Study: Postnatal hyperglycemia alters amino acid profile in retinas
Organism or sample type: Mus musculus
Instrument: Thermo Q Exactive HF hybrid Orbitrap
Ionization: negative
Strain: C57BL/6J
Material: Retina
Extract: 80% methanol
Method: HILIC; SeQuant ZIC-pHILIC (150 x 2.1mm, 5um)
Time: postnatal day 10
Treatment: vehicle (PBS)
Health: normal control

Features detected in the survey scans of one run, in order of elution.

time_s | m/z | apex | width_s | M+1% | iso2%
244 | 152.038 | 3.3e4 | 23 | - | -
244 | 203.834 | 2.4e4 | 11 | - | -
244 | 134.864 | 1.9e4 | 51 | - | -
244 | 214.832 | 1.9e4 | 17 | - | -
245 | 123.901 | 1.3e5 | 37 | - | -
245 | 296.082 | 9.7e4 | 30 | 13 | -
245 | 194.868 | 4.3e4 | 13 | - | -
245 | 154.997 | 3.8e4 | 15 | - | -
245 | 281.248 | 3.0e4 | 250 | - | -
245 | 212.834 | 1.9e4 | 14 | - | -
247 | 143.035 | 1.9e4 | 11 | - | -
248 | 121.028 | 1.3e5 | 10 | - | -
248 | 185.082 | 3.7e4 | 15 | - | -
248 | 131.020 | 3.4e4 | 34 | - | -
248 | 181.072 | 1.8e4 | 63 | - | -
252 | 164.038 | 2.4e4 | 35 | - | -
253 | 113.006 | 4.4e4 | 11 | - | -
253 | 96.008 | 1.7e4 | 91 | - | -
256 | 164.899 | 6.3e4 | 11 | - | -
256 | 161.081 | 4.4e4 | 24 | - | -
256 | 133.991 | 3.0e4 | 13 | - | -
256 | 209.045 | 1.8e4 | 39 | - | -
256 | 178.050 | 1.7e4 | 41 | - | -
257 | 162.902 | 9.3e4 | 11 | - | -
257 | 220.936 | 1.9e4 | 107 | - | -
260 | 106.020 | 6.9e4 | 23 | - | -
260 | 325.065 | 1.9e4 | 25 | - | -
261 | 86.024 | 5.4e4 | 149 | - | -
261 | 191.057 | 4.1e4 | 47 | - | -
263 | 68.013 | 7.7e4 | 105 | - | -
263 | 143.035 | 2.3e4 | 20 | - | -
263 | 150.030 | 2.0e4 | 84 | - | -
264 | 149.027 | 3.4e4 | 29 | - | -
266 | 107.056 | 2.1e4 | 20 | - | -
268 | 304.078 | 9.4e4 | 26 | 11 | -
268 | 122.036 | 2.0e4 | 18 | - | -
269 | 121.015 | 3.8e4 | 17 | - | -
269 | 263.065 | 2.7e4 | 25 | - | -
270 | 298.913 | 2.5e4 | 102 | - | -
270 | 277.059 | 2.4e4 | 22 | - | -
277 | 111.055 | 1.3e5 | 123 | - | -
277 | 179.056 | 1.7e4 | 11 | - | -
277 | 192.088 | 1.7e4 | 46 | - | -
278 | 106.020 | 6.6e4 | 9 | - | -
279 | 97.040 | 9.0e4 | 123 | - | -
279 | 203.093 | 3.4e4 | 33 | - | -
279 | 114.018 | 2.1e4 | 120 | - | -
281 | 81.045 | 1.5e5 | 136 | - | -
281 | 162.066 | 1.4e5 | 34 | - | -
281 | 173.082 | 1.4e5 | 33 | 7 | -
281 | 198.078 | 1.3e5 | 31 | - | -
281 | 90.009 | 1.3e5 | 12 | - | -
281 | 172.062 | 1.3e5 | 34 | - | -
281 | 189.077 | 1.2e5 | 34 | - | -
281 | 95.024 | 1.2e5 | 87 | - | -
281 | 134.071 | 1.0e5 | 78 | - | -
281 | 146.071 | 9.9e4 | 80 | 7 | 12
281 | 202.073 | 9.5e4 | 75 | - | -
281 | 106.059 | 9.1e4 | 17 | - | -
281 | 144.056 | 9.0e4 | 33 | - | -
281 | 96.056 | 8.3e4 | 34 | - | -
281 | 165.077 | 7.5e4 | 79 | - | -
281 | 160.062 | 7.4e4 | 89 | - | -
281 | 161.082 | 7.3e4 | 52 | - | -
281 | 184.062 | 7.1e4 | 33 | - | -
281 | 162.077 | 7.0e4 | 79 | - | -
281 | 225.089 | 6.8e4 | 53 | - | -
281 | 187.062 | 6.7e4 | 33 | - | -
281 | 135.066 | 6.7e4 | 115 | - | -
281 | 200.093 | 6.4e4 | 70 | 13 | -
281 | 158.046 | 6.4e4 | 31 | - | -
281 | 204.088 | 6.3e4 | 95 | - | -
281 | 174.078 | 6.3e4 | 34 | - | -
281 | 116.024 | 5.9e4 | 33 | - | -
281 | 108.055 | 5.9e4 | 94 | - | -
281 | 210.078 | 5.9e4 | 45 | - | -
281 | 191.093 | 5.8e4 | 34 | - | -
281 | 185.082 | 5.5e4 | 30 | - | -
281 | 160.051 | 5.4e4 | 33 | - | -
281 | 214.073 | 5.2e4 | 21 | - | -
281 | 164.082 | 5.0e4 | 124 | - | -
281 | 173.046 | 5.0e4 | 27 | - | -
281 | 212.093 | 5.0e4 | 46 | - | -
281 | 117.019 | 4.8e4 | 33 | - | -
281 | 148.062 | 4.6e4 | 45 | - | -
281 | 135.030 | 4.5e4 | 18 | - | -
281 | 201.077 | 4.5e4 | 27 | - | -
281 | 211.073 | 4.4e4 | 33 | - | -
281 | 119.060 | 4.3e4 | 88 | - | -
281 | 151.061 | 4.2e4 | 113 | - | -
281 | 158.071 | 4.0e4 | 19 | - | -
281 | 166.061 | 4.0e4 | 43 | - | -
281 | 201.089 | 3.8e4 | 33 | - | -
281 | 183.067 | 3.7e4 | 34 | - | -
281 | 146.035 | 3.7e4 | 39 | - | -
281 | 174.066 | 3.6e4 | 33 | - | -
281 | 230.104 | 3.6e4 | 43 | - | -
281 | 156.056 | 3.6e4 | 25 | - | -
281 | 227.104 | 3.4e4 | 31 | - | -
281 | 229.084 | 3.4e4 | 74 | - | -
281 | 93.008 | 3.2e4 | 33 | - | -
281 | 252.100 | 3.2e4 | 39 | - | -
281 | 239.105 | 3.1e4 | 123 | - | -
281 | 188.093 | 3.1e4 | 34 | - | -
281 | 196.062 | 3.1e4 | 31 | - | -
281 | 187.073 | 3.0e4 | 94 | - | -
281 | 147.030 | 3.0e4 | 34 | - | -
281 | 108.032 | 3.0e4 | 89 | - | -
281 | 119.035 | 3.0e4 | 25 | - | -
281 | 176.057 | 2.9e4 | 86 | - | -
281 | 176.082 | 2.9e4 | 83 | - | -
281 | 193.072 | 2.7e4 | 87 | - | -
281 | 189.088 | 2.7e4 | 46 | - | -
281 | 143.035 | 2.6e4 | 21 | - | -
281 | 169.051 | 2.5e4 | 18 | - | -
281 | 134.059 | 2.5e4 | 84 | - | -
281 | 226.084 | 2.5e4 | 31 | - | -
281 | 89.013 | 2.3e4 | 13 | - | -
281 | 139.050 | 2.3e4 | 78 | - | -
281 | 180.077 | 2.3e4 | 76 | - | -
281 | 170.046 | 2.2e4 | 38 | - | -
281 | 164.045 | 2.2e4 | 71 | - | -
281 | 94.040 | 2.2e4 | 50 | - | -
281 | 179.057 | 2.2e4 | 11 | - | -
281 | 178.061 | 2.2e4 | 30 | - | -
281 | 217.084 | 2.2e4 | 49 | - | -
281 | 146.046 | 2.1e4 | 31 | - | -
281 | 178.072 | 2.1e4 | 89 | - | -
281 | 125.071 | 2.0e4 | 65 | - | -
281 | 197.057 | 2.0e4 | 21 | - | -
281 | 142.040 | 2.0e4 | 42 | - | -
281 | 224.094 | 2.0e4 | 33 | - | -
281 | 182.046 | 1.9e4 | 33 | - | -
281 | 139.061 | 1.9e4 | 92 | - | -
281 | 240.100 | 1.8e4 | 30 | - | -
281 | 215.104 | 1.8e4 | 33 | - | -
281 | 232.083 | 1.7e4 | 39 | - | -
281 | 251.105 | 1.7e4 | 68 | - | -
281 | 215.068 | 1.7e4 | 47 | - | -
281 | 187.098 | 1.7e4 | 26 | - | -
283 | 124.990 | 5.9e4 | 16 | - | -
283 | 174.022 | 4.5e4 | 33 | - | -
283 | 150.034 | 3.7e4 | 28 | - | -
283 | 126.055 | 2.5e4 | 44 | - | -
287 | 176.038 | 5.9e4 | 30 | - | -
287 | 169.061 | 2.1e4 | 39 | - | -
289 | 248.078 | 5.7e4 | 22 | - | -
289 | 237.091 | 1.8e4 | 21 | - | -
289 | 168.009 | 1.8e4 | 30 | - | -
289 | 204.052 | 1.7e4 | 33 | - | -
290 | 113.034 | 6.0e4 | 30 | - | -
290 | 210.007 | 5.0e4 | 20 | - | -
291 | 276.931 | 1.7e4 | 119 | - | -
294 | 198.953 | 2.7e4 | 120 | - | -
294 | 281.060 | 2.4e4 | 20 | - | -
294 | 210.973 | 1.7e4 | 12 | - | -
295 | 129.055 | 1.3e5 | 36 | 6 | -
295 | 134.972 | 2.1e4 | 114 | - | -
295 | 173.957 | 1.9e4 | 91 | - | -
297 | 154.946 | 2.3e4 | 120 | - | -
297 | 147.030 | 2.0e4 | 12 | - | -
298 | 94.963 | 1.8e4 | 58 | - | -
298 | 91.005 | 1.8e4 | 113 | - | -
301 | 184.967 | 4.8e4 | 38 | - | -
302 | 146.060 | 6.3e4 | 24 | - | -
302 | 306.156 | 2.8e4 | 24 | - | -
302 | 232.118 | 2.4e4 | 28 | - | -
302 | 206.949 | 2.2e4 | 11 | - | -
302 | 324.972 | 1.9e4 | 18 | - | -
303 | 162.004 | 1.4e5 | 50 | 5 | -
305 | 143.035 | 1.7e4 | 16 | - | -
305 | 224.038 | 1.7e4 | 26 | - | -
306 | 106.020 | 6.1e4 | 20 | - | -
306 | 135.030 | 2.9e4 | 20 | - | -
306 | 119.035 | 1.8e4 | 16 | - | -
309 | 137.034 | 1.4e5 | 22 | - | -
309 | 172.988 | 4.7e4 | 18 | - | -
309 | 121.028 | 3.2e4 | 18 | - | -
309 | 153.002 | 2.7e4 | 19 | - | -
309 | 204.033 | 1.9e4 | 32 | - | -
309 | 168.998 | 1.9e4 | 20 | - | -
309 | 202.108 | 1.8e4 | 33 | - | -
309 | 180.033 | 1.8e4 | 20 | - | -
310 | 80.964 | 1.5e5 | 38 | - | -
310 | 93.045 | 2.0e4 | 32 | - | -
312 | 85.028 | 1.2e5 | 27 | - | -
312 | 152.009 | 2.3e4 | 22 | - | -
313 | 290.063 | 8.2e4 | 20 | - | -
313 | 379.082 | 6.1e4 | 11 | 15 | -
313 | 362.066 | 6.0e4 | 14 | 18 | -
313 | 311.049 | 2.9e4 | 19 | - | -
313 | 263.044 | 2.6e4 | 23 | - | -
313 | 232.924 | 2.2e4 | 43 | - | -
313 | 138.055 | 2.0e4 | 27 | - | -
313 | 140.977 | 1.7e4 | 52 | - | -
316 | 152.045 | 3.6e4 | 43 | - | -
316 | 143.035 | 2.1e4 | 16 | - | -
317 | 106.060 | 5.4e4 | 10 | - | -
317 | 185.082 | 3.5e4 | 24 | - | -
317 | 107.015 | 2.1e4 | 20 | - | -
